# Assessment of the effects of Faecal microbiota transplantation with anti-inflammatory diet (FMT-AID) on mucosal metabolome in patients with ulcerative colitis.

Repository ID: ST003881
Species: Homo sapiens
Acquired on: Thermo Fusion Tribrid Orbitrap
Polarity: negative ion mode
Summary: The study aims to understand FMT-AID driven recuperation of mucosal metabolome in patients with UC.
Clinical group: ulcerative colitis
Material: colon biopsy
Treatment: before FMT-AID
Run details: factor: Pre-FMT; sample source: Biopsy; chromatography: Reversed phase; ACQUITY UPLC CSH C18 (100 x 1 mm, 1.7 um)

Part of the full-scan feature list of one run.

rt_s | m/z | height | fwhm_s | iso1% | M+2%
8 | 227.129 | 6.0e3 | 7 | - | -
12 | 324.882 | 1.3e4 | 23 | - | -
12 | 174.960 | 6.2e3 | 11 | - | -
14 | 108.935 | 7.4e3 | 18 | - | -
14 | 181.932 | 6.2e3 | 16 | - | -
16 | 129.936 | 9.1e4 | 20 | - | -
16 | 260.916 | 5.3e4 | 21 | - | -
16 | 322.887 | 3.1e4 | 23 | - | -
16 | 174.926 | 1.7e4 | 18 | - | -
16 | 130.936 | 1.2e4 | 18 | - | -
16 | 257.857 | 1.2e4 | 21 | - | -
16 | 165.894 | 1.2e4 | 14 | - | -
16 | 209.919 | 8.3e3 | 18 | - | -
16 | 157.931 | 7.7e3 | 21 | - | -
16 | 392.846 | 6.3e3 | 12 | - | -
16 | 340.860 | 5.8e3 | 12 | - | -
17 | 163.897 | 2.9e4 | 16 | - | -
17 | 262.912 | 2.2e4 | 21 | - | -
17 | 119.907 | 2.1e4 | 16 | - | -
17 | 433.871 | 1.2e4 | 23 | - | -
17 | 268.868 | 1.2e4 | 19 | - | -
17 | 213.888 | 9.6e3 | 18 | - | -
17 | 171.932 | 8.9e3 | 12 | - | -
17 | 416.847 | 8.4e3 | 19 | - | -
17 | 301.918 | 7.8e3 | 18 | - | -
17 | 85.946 | 7.8e3 | 9 | - | -
17 | 458.862 | 7.6e3 | 21 | - | -
17 | 174.887 | 7.3e3 | 12 | - | -
17 | 100.926 | 7.2e3 | 12 | - | -
17 | 387.834 | 7.2e3 | 16 | - | -
17 | 266.873 | 6.6e3 | 14 | - | -
17 | 147.947 | 5.5e3 | 11 | - | -
17 | 139.015 | 4.4e3 | 14 | - | -
19 | 328.904 | 2.8e4 | 21 | - | -
19 | 291.865 | 2.6e4 | 19 | - | -
19 | 112.999 | 2.2e4 | 28 | - | -
19 | 369.861 | 2.1e4 | 21 | - | -
19 | 390.875 | 1.5e4 | 21 | - | -
19 | 492.806 | 1.1e4 | 16 | - | -
19 | 241.900 | 1.0e4 | 16 | - | -
19 | 350.858 | 9.8e3 | 16 | - | -
19 | 488.829 | 9.1e3 | 16 | - | -
19 | 205.933 | 8.9e3 | 16 | - | -
19 | 152.925 | 8.5e3 | 19 | - | -
19 | 183.913 | 6.9e3 | 16 | - | -
19 | 90.997 | 6.5e3 | 16 | - | -
19 | 226.928 | 5.8e3 | 19 | - | -
19 | 315.864 | 5.4e3 | 9 | - | -
21 | 101.934 | 2.2e4 | 20 | - | -
21 | 145.923 | 2.1e4 | 20 | - | -
21 | 424.818 | 2.1e4 | 18 | - | -
21 | 311.852 | 1.6e4 | 19 | - | -
21 | 143.935 | 1.5e4 | 18 | - | -
21 | 421.884 | 1.4e4 | 21 | - | -
21 | 218.854 | 1.4e4 | 18 | - | -
21 | 116.926 | 1.4e4 | 12 | - | -
21 | 443.866 | 1.1e4 | 16 | - | -
21 | 194.906 | 9.9e3 | 19 | - | -
21 | 343.906 | 8.7e3 | 18 | - | -
21 | 439.889 | 7.9e3 | 12 | - | -
21 | 200.881 | 7.7e3 | 21 | - | -
21 | 224.921 | 7.5e3 | 16 | - | -
21 | 259.910 | 7.0e3 | 12 | - | -
21 | 392.870 | 6.7e3 | 14 | - | -
21 | 75.010 | 6.7e3 | 18 | - | -
21 | 505.836 | 6.3e3 | 14 | - | -
21 | 205.087 | 5.4e3 | 7 | - | -
21 | 132.012 | 5.2e3 | 12 | - | -
23 | 375.878 | 2.2e4 | 19 | - | -
23 | 283.913 | 1.9e4 | 20 | - | -
23 | 325.901 | 1.4e4 | 16 | - | -
23 | 287.906 | 1.0e4 | 18 | - | -
23 | 116.932 | 9.2e3 | 11 | - | -
23 | 278.853 | 8.8e3 | 14 | - | -
23 | 201.906 | 8.5e3 | 9 | - | -
23 | 482.812 | 6.5e3 | 12 | - | -
24 | 114.934 | 9.3e4 | 23 | - | -
24 | 146.923 | 9.1e4 | 12 | - | -
24 | 352.854 | 7.6e4 | 20 | - | -
24 | 261.851 | 6.6e4 | 20 | 13 | -
24 | 353.896 | 5.5e4 | 21 | - | -
24 | 184.916 | 5.1e4 | 21 | - | -
24 | 307.891 | 4.2e4 | 19 | - | -
24 | 309.857 | 4.1e4 | 18 | - | -
24 | 356.831 | 3.6e4 | 16 | - | -
24 | 275.919 | 3.4e4 | 21 | - | -
24 | 420.841 | 2.8e4 | 18 | - | -
24 | 102.933 | 2.4e4 | 7 | - | -
24 | 329.839 | 2.2e4 | 16 | - | -
24 | 311.834 | 2.1e4 | 18 | - | -
24 | 377.844 | 1.5e4 | 18 | - | -
24 | 247.924 | 1.3e4 | 19 | - | -
24 | 324.859 | 1.3e4 | 16 | - | -
24 | 113.926 | 1.2e4 | 18 | - | -
24 | 396.891 | 1.2e4 | 18 | - | -
24 | 385.874 | 9.9e3 | 21 | - | -
24 | 307.896 | 7.6e3 | 18 | - | -
24 | 220.849 | 6.3e3 | 9 | - | -
24 | 114.056 | 5.8e3 | 9 | - | -
24 | 154.895 | 4.9e3 | 12 | - | -
26 | 160.935 | 9.6e4 | 14 | - | -
26 | 118.927 | 5.6e4 | 21 | - | -
26 | 99.926 | 4.9e4 | 25 | - | -
26 | 134.895 | 4.1e4 | 18 | - | -
26 | 246.887 | 3.9e4 | 23 | - | -
26 | 116.921 | 2.5e4 | 21 | - | -
26 | 236.927 | 2.2e4 | 23 | - | -
26 | 159.939 | 2.2e4 | 14 | - | -
26 | 116.915 | 1.3e4 | 21 | - | -
26 | 136.892 | 1.3e4 | 12 | - | -
26 | 116.931 | 1.3e4 | 12 | - | -
26 | 98.939 | 1.1e4 | 16 | - | -
26 | 142.929 | 1.1e4 | 16 | - | -
26 | 161.936 | 1.1e4 | 11 | - | -
28 | 365.884 | 5.3e4 | 25 | - | -
28 | 90.994 | 4.4e4 | 25 | - | -
28 | 291.884 | 2.7e4 | 23 | - | -
28 | 215.869 | 2.2e4 | 23 | - | -
28 | 217.866 | 1.9e4 | 21 | - | -
28 | 89.015 | 1.0e4 | 27 | - | -
30 | 264.928 | 6.0e4 | 5 | - | -
30 | 91.013 | 2.7e4 | 14 | - | -
30 | 89.034 | 8.1e3 | 7 | - | -
31 | 133.923 | 1.6e4 | 11 | - | -
35 | 173.007 | 9.9e4 | 7 | - | -
35 | 157.012 | 7.3e4 | 7 | - | -
40 | 258.039 | 9.2e4 | 19 | - | -
42 | 258.075 | 9.2e4 | 12 | - | -
42 | 131.035 | 9.0e4 | 11 | - | -
42 | 259.070 | 7.5e4 | 14 | - | -
42 | 247.023 | 4.0e4 | 14 | - | -
46 | 230.007 | 9.9e4 | 9 | - | -
46 | 159.011 | 9.7e4 | 11 | - | -
46 | 161.936 | 8.9e4 | 9 | - | -
46 | 228.028 | 7.1e4 | 11 | - | -
47 | 220.943 | 9.3e4 | 9 | - | -
47 | 290.100 | 7.2e4 | 5 | - | -
47 | 98.984 | 2.7e4 | 19 | - | -
49 | 537.063 | 9.3e4 | 7 | - | -
49 | 174.840 | 8.6e4 | 5 | - | -
49 | 302.065 | 4.0e4 | 14 | - | -
49 | 398.886 | 3.5e4 | 12 | - | -
49 | 303.049 | 3.4e4 | 11 | - | -
49 | 233.007 | 2.7e4 | 9 | - | -
51 | 549.168 | 9.9e4 | 7 | - | -
51 | 98.974 | 8.5e4 | 19 | - | -
51 | 106.023 | 5.4e4 | 5 | - | -
51 | 99.009 | 4.2e4 | 23 | - | -
51 | 221.852 | 3.4e4 | 7 | - | -
51 | 80.982 | 2.3e4 | 26 | - | -
51 | 103.004 | 2.1e4 | 11 | - | -
51 | 184.002 | 1.8e4 | 14 | - | -
53 | 273.002 | 9.7e4 | 9 | - | -
53 | 273.038 | 9.7e4 | 25 | - | -
53 | 344.076 | 9.6e4 | 14 | - | -
53 | 699.116 | 9.3e4 | 7 | - | -
53 | 196.951 | 9.0e4 | 16 | - | -
53 | 241.012 | 8.3e4 | 21 | - | -
53 | 161.063 | 6.0e4 | 18 | - | -
53 | 451.050 | 5.5e4 | 12 | - | -
53 | 469.060 | 5.5e4 | 12 | - | -
53 | 319.044 | 5.4e4 | 23 | - | -
53 | 401.058 | 4.7e4 | 7 | - | -
53 | 226.997 | 4.3e4 | 14 | - | -
53 | 763.193 | 4.2e4 | 12 | - | -
53 | 163.025 | 3.9e4 | 12 | - | -
53 | 406.067 | 3.6e4 | 9 | - | -
53 | 390.081 | 3.3e4 | 19 | - | -
53 | 409.043 | 2.8e4 | 7 | - | -
53 | 484.987 | 2.8e4 | 11 | - | -
53 | 346.073 | 2.6e4 | 12 | - | -
53 | 283.835 | 2.1e4 | 11 | - | -
53 | 207.068 | 1.9e4 | 9 | - | -
53 | 431.036 | 1.8e4 | 11 | - | -
53 | 138.890 | 1.7e4 | 11 | - | -
53 | 172.986 | 1.6e4 | 11 | - | -
53 | 248.978 | 1.4e4 | 7 | - | -
53 | 210.029 | 1.3e4 | 12 | - | -
54 | 378.982 | 8.4e4 | 44 | - | -
54 | 568.129 | 6.9e4 | 12 | - | -
54 | 338.989 | 6.9e4 | 55 | - | -
54 | 155.002 | 6.6e4 | 21 | - | -
54 | 197.895 | 6.2e4 | 12 | - | -
54 | 266.968 | 6.0e4 | 14 | - | -
54 | 504.053 | 5.8e4 | 11 | - | -
54 | 260.934 | 4.6e4 | 9 | - | -
54 | 96.979 | 4.2e4 | 12 | - | -
54 | 489.042 | 4.1e4 | 16 | - | -
54 | 371.015 | 3.7e4 | 19 | - | -
54 | 167.837 | 3.6e4 | 19 | - | -
54 | 268.983 | 3.6e4 | 14 | - | -
54 | 294.928 | 3.5e4 | 12 | - | -
54 | 169.834 | 3.2e4 | 14 | - | -
54 | 510.860 | 3.1e4 | 11 | - | -
54 | 424.966 | 2.9e4 | 12 | - | -
54 | 231.028 | 2.7e4 | 30 | - | -
54 | 181.900 | 2.6e4 | 11 | - | -
54 | 250.973 | 2.6e4 | 25 | - | -
54 | 158.925 | 2.5e4 | 14 | - | -
54 | 80.967 | 2.5e4 | 30 | - | -
54 | 428.847 | 2.4e4 | 11 | - | -
54 | 417.021 | 2.3e4 | 11 | - | -
54 | 253.050 | 2.3e4 | 19 | - | -
54 | 260.017 | 2.0e4 | 18 | - | -
54 | 541.789 | 1.8e4 | 7 | - | -
54 | 245.007 | 1.8e4 | 12 | - | -
54 | 386.974 | 1.7e4 | 7 | - | -
54 | 496.003 | 1.7e4 | 11 | - | -
54 | 152.002 | 1.6e4 | 9 | - | -
54 | 602.030 | 1.6e4 | 7 | - | -
54 | 284.843 | 1.3e4 | 7 | - | -
54 | 270.867 | 1.2e4 | 7 | - | -
54 | 261.009 | 1.2e4 | 12 | - | -
56 | 168.991 | 7.8e4 | 30 | - | -
56 | 381.812 | 7.2e4 | 14 | - | -
56 | 288.987 | 6.5e4 | 9 | - | -
56 | 304.034 | 6.2e4 | 5 | - | -
56 | 198.918 | 6.1e4 | 41 | - | -
56 | 356.991 | 5.6e4 | 21 | - | -
56 | 574.936 | 5.5e4 | 12 | - | -
56 | 358.948 | 4.9e4 | 23 | - | -
56 | 321.809 | 4.8e4 | 14 | - | -
56 | 208.962 | 4.7e4 | 25 | - | -
56 | 268.870 | 3.8e4 | 41 | - | -
56 | 194.952 | 3.4e4 | 14 | - | -
56 | 222.968 | 3.3e4 | 12 | - | -
56 | 330.871 | 3.2e4 | 11 | - | -
56 | 365.817 | 3.1e4 | 19 | - | -
56 | 258.977 | 2.9e4 | 19 | - | -
56 | 549.063 | 2.8e4 | 16 | - | -
56 | 374.906 | 2.1e4 | 11 | - | -
56 | 207.015 | 1.6e4 | 18 | - | -
56 | 254.902 | 1.6e4 | 9 | - | -
56 | 176.910 | 1.4e4 | 7 | - | -
58 | 476.958 | 9.0e4 | 14 | - | -
58 | 132.900 | 7.7e4 | 14 | - | -
58 | 319.812 | 7.1e4 | 14 | - | -
58 | 298.911 | 6.6e4 | 32 | - | -
58 | 118.948 | 5.6e4 | 26 | - | -
58 | 396.888 | 5.1e4 | 14 | - | -
58 | 194.928 | 5.0e4 | 7 | - | -
58 | 252.905 | 4.5e4 | 39 | - | -
58 | 388.065 | 4.3e4 | 11 | - | -
58 | 303.817 | 4.1e4 | 16 | - | -
58 | 154.975 | 3.6e4 | 26 | - | -
58 | 438.982 | 3.6e4 | 12 | - | -
58 | 552.954 | 3.2e4 | 11 | - | -
58 | 159.965 | 3.2e4 | 39 | - | -
58 | 231.863 | 2.9e4 | 19 | - | -
58 | 343.020 | 2.7e4 | 19 | - | -
58 | 383.809 | 2.5e4 | 16 | - | -
58 | 617.030 | 2.4e4 | 14 | - | -
58 | 305.814 | 2.4e4 | 14 | - | -
58 | 445.888 | 2.3e4 | 23 | - | -
58 | 394.992 | 1.9e4 | 32 | - | -
58 | 208.867 | 1.7e4 | 35 | - | -
58 | 180.956 | 1.6e4 | 11 | - | -
58 | 313.010 | 1.6e4 | 12 | - | -
58 | 81.978 | 1.5e4 | 25 | - | -
58 | 314.896 | 1.3e4 | 9 | - | -
58 | 294.872 | 1.3e4 | 7 | - | -
58 | 639.012 | 1.1e4 | 7 | - | -
60 | 126.980 | 9.0e4 | 35 | - | -
60 | 351.038 | 7.7e4 | 5 | - | -
60 | 238.977 | 7.6e4 | 5 | - | -
60 | 294.999 | 7.4e4 | 32 | - | -
60 | 350.950 | 6.9e4 | 5 | - | -
60 | 137.892 | 6.1e4 | 14 | - | -
60 | 261.805 | 5.2e4 | 37 | - | -
60 | 199.001 | 5.0e4 | 33 | - | -
60 | 701.192 | 4.7e4 | 11 | - | -
60 | 326.065 | 3.4e4 | 16 | - | -
60 | 333.027 | 3.0e4 | 7 | - | -
60 | 80.976 | 2.7e4 | 19 | - | -
60 | 110.976 | 2.6e4 | 55 | - | -
60 | 143.970 | 2.2e4 | 28 | - | -
60 | 560.079 | 2.1e4 | 16 | - | -
60 | 357.012 | 1.9e4 | 11 | - | -
60 | 558.941 | 1.6e4 | 7 | - | -
60 | 175.036 | 1.5e4 | 7 | - | -
62 | 71.014 | 8.6e4 | 9 | - | -
62 | 259.876 | 7.9e4 | 12 | - | -
62 | 221.903 | 7.3e4 | 14 | - | -
62 | 190.973 | 6.6e4 | 27 | - | -
62 | 232.940 | 5.4e4 | 7 | - | -
62 | 214.996 | 4.8e4 | 7 | - | -
62 | 290.088 | 3.6e4 | 16 | - | -
62 | 363.034 | 3.5e4 | 7 | - | -
62 | 304.115 | 2.7e4 | 7 | - | -
62 | 223.900 | 2.2e4 | 21 | - | -
62 | 192.970 | 2.1e4 | 23 | - | -
62 | 415.026 | 1.9e4 | 16 | - | -
63 | 427.051 | 8.7e4 | 5 | - | -
63 | 133.011 | 6.7e4 | 11 | - | -
63 | 274.105 | 6.2e4 | 7 | - | -
63 | 173.539 | 5.5e4 | 12 | - | -
63 | 217.014 | 4.7e4 | 7 | - | -
63 | 133.030 | 4.5e4 | 12 | - | -
63 | 133.018 | 3.8e4 | 11 | - | -
63 | 295.853 | 3.7e4 | 12 | - | -
63 | 293.856 | 3.6e4 | 14 | - | -
63 | 259.031 | 3.1e4 | 21 | - | -
63 | 230.015 | 2.4e4 | 21 | - | -
63 | 211.001 | 2.3e4 | 34 | - | -
63 | 310.994 | 1.9e4 | 14 | - | -
63 | 82.979 | 1.8e4 | 28 | - | -
65 | 233.008 | 8.1e4 | 9 | - | -
65 | 459.068 | 4.8e4 | 37 | - | -
65 | 197.803 | 3.9e4 | 14 | - | -
65 | 281.020 | 3.4e4 | 23 | - | -
65 | 448.086 | 3.1e4 | 7 | - | -
65 | 80.983 | 2.5e4 | 23 | - | -
65 | 386.086 | 1.9e4 | 7 | - | -
65 | 362.987 | 1.9e4 | 30 | - | -
65 | 313.045 | 1.9e4 | 30 | - | -
65 | 382.031 | 1.7e4 | 12 | - | -
65 | 259.070 | 1.7e4 | 21 | - | -
65 | 460.963 | 1.6e4 | 23 | - | -
65 | 349.055 | 1.3e4 | 9 | - | -
65 | 239.821 | 1.2e4 | 18 | - | -
65 | 282.999 | 1.1e4 | 26 | - | -
67 | 200.934 | 7.5e4 | 41 | - | -
67 | 245.810 | 6.7e4 | 27 | - | -
67 | 114.024 | 2.9e4 | 27 | - | -
67 | 298.963 | 1.8e4 | 30 | - | -
67 | 287.958 | 1.3e4 | 19 | - | -
69 | 221.835 | 9.1e4 | 42 | - | -
69 | 223.832 | 5.9e4 | 42 | - | -
69 | 152.023 | 3.0e4 | 7 | - | -
69 | 270.985 | 2.4e4 | 7 | - | -
69 | 136.893 | 1.6e4 | 25 | - | -
69 | 224.843 | 1.3e4 | 35 | - | -
69 | 252.875 | 1.2e4 | 21 | - | -
69 | 139.007 | 1.2e4 | 35 | - | -
70 | 125.001 | 6.1e4 | 18 | - | -
70 | 206.870 | 3.0e4 | 42 | - | -
70 | 385.070 | 2.0e4 | 14 | - | -
70 | 80.976 | 1.9e4 | 25 | - | -
72 | 152.996 | 9.0e4 | 37 | - | -
72 | 503.093 | 4.4e4 | 16 | - | -
72 | 216.899 | 3.6e4 | 35 | - | -
72 | 377.084 | 3.0e4 | 16 | - | -
72 | 369.061 | 2.4e4 | 9 | - | -
72 | 439.016 | 2.2e4 | 16 | - | -
72 | 164.839 | 2.1e4 | 21 | - | -
72 | 398.998 | 1.8e4 | 16 | - | -
72 | 78.919 | 1.7e4 | 39 | - | -
72 | 453.100 | 1.5e4 | 16 | - | -
72 | 160.030 | 1.5e4 | 27 | - | -
72 | 241.758 | 1.5e4 | 34 | - | -
72 | 435.090 | 1.4e4 | 16 | - | -
72 | 198.925 | 1.1e4 | 23 | - | -
72 | 214.892 | 1.1e4 | 9 | - | -
72 | 170.997 | 1.0e4 | 14 | - | -
72 | 184.002 | 8.8e3 | 7 | - | -
72 | 222.842 | 8.8e3 | 28 | - | -
74 | 443.108 | 4.6e4 | 16 | - | -
74 | 157.863 | 3.7e4 | 57 | - | -
74 | 360.998 | 3.1e4 | 20 | - | -
74 | 361.877 | 2.2e4 | 28 | - | -
74 | 359.880 | 2.2e4 | 30 | - | -
74 | 367.927 | 1.7e4 | 14 | - | -
74 | 280.036 | 1.3e4 | 18 | - | -
74 | 169.834 | 1.3e4 | 35 | - | -
74 | 366.058 | 1.2e4 | 12 | - | -
74 | 323.903 | 1.2e4 | 37 | - | -
74 | 176.837 | 1.1e4 | 35 | - | -
74 | 89.017 | 8.9e3 | 21 | - | -
76 | 80.917 | 1.5e4 | 42 | - | -
76 | 122.894 | 1.4e4 | 35 | - | -
76 | 172.062 | 1.3e4 | 36 | - | -
76 | 243.755 | 1.2e4 | 32 | - | -
76 | 312.026 | 1.1e4 | 23 | - | -
77 | 199.043 | 1.1e4 | 11 | - | -
77 | 198.888 | 1.1e4 | 30 | - | -
77 | 258.892 | 8.7e3 | 30 | - | -
77 | 248.978 | 8.6e3 | 7 | - | -
79 | 333.094 | 9.9e4 | 18 | 12 | -
79 | 89.015 | 3.6e4 | 23 | - | -
79 | 96.971 | 3.1e4 | 21 | - | -
79 | 460.999 | 1.3e4 | 14 | - | -
79 | 194.952 | 1.2e4 | 9 | - | -
79 | 254.902 | 1.2e4 | 21 | - | -
79 | 126.905 | 9.1e3 | 32 | - | -
79 | 159.939 | 8.8e3 | 20 | - | -
79 | 182.022 | 8.8e3 | 25 | - | -
81 | 89.034 | 3.5e4 | 14 | - | -
81 | 306.058 | 2.8e4 | 27 | - | -
81 | 89.026 | 2.4e4 | 18 | - | -
81 | 260.925 | 1.7e4 | 25 | - | -
81 | 161.914 | 1.2e4 | 30 | - | -
81 | 434.864 | 1.1e4 | 11 | - | -
81 | 341.793 | 1.1e4 | 16 | - | -
83 | 318.997 | 3.5e4 | 27 | - | -
83 | 336.888 | 3.0e4 | 12 | 34 | -
83 | 96.971 | 2.9e4 | 14 | - | -
83 | 136.918 | 1.8e4 | 42 | - | -
83 | 283.835 | 1.7e4 | 20 | - | -
83 | 416.974 | 1.5e4 | 28 | - | -
83 | 172.986 | 1.2e4 | 14 | - | -
